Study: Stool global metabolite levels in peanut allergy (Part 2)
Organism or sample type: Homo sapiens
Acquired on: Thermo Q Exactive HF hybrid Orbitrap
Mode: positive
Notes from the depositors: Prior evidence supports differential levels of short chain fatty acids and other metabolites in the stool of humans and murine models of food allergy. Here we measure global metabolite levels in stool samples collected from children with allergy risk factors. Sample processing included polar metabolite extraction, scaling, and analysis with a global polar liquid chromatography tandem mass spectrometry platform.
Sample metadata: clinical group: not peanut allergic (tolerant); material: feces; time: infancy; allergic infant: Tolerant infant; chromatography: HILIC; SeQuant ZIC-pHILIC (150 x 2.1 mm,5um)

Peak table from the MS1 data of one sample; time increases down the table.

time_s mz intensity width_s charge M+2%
187 570.357 1.1e6 21 2 -
189 229.137 5.4e6 10 1 2
189 203.122 4.3e6 12 1 -
189 526.333 3.2e6 15 2 -
189 424.190 2.1e6 10 1 3
189 526.833 1.1e6 25 1 -
189 207.159 1.0e6 12 1 13
189 224.186 9.4e5 12 - -
189 592.375 8.6e5 17 2 -
189 258.149 7.3e5 16 1 -
191 288.160 2.3e7 15 1 1
191 225.196 1.1e7 14 1 -
191 482.307 9.4e6 15 2 -
191 504.320 6.4e6 15 2 -
191 187.127 4.5e6 12 1 3
191 460.795 3.8e6 18 - -
191 526.335 3.7e6 18 2 -
191 548.345 2.1e6 20 2 -
191 570.362 1.5e6 17 2 -
191 202.123 7.7e5 14 - -
192 194.118 4.6e6 10 1 -
192 548.349 1.7e6 25 2 -
192 178.036 1.1e6 12 - -
192 218.121 9.9e5 10 - -
194 438.280 1.8e7 17 1 -
194 460.294 1.6e7 15 1 -
194 438.782 4.0e6 19 1 -
194 187.144 1.1e6 10 - -
194 652.410 8.5e5 13 1 -
196 213.160 5.9e7 13 1 -
196 416.267 1.6e7 17 1 -
196 394.254 8.7e6 15 1 -
196 416.768 3.3e6 17 1 -
196 564.360 2.0e6 10 1 6
196 394.756 1.9e6 15 2 -
196 608.385 1.1e6 13 1 -
197 171.149 5.0e7 12 1 -
197 520.334 3.6e6 15 1 4
197 215.097 8.7e5 12 - -
197 770.475 7.9e5 15 - -
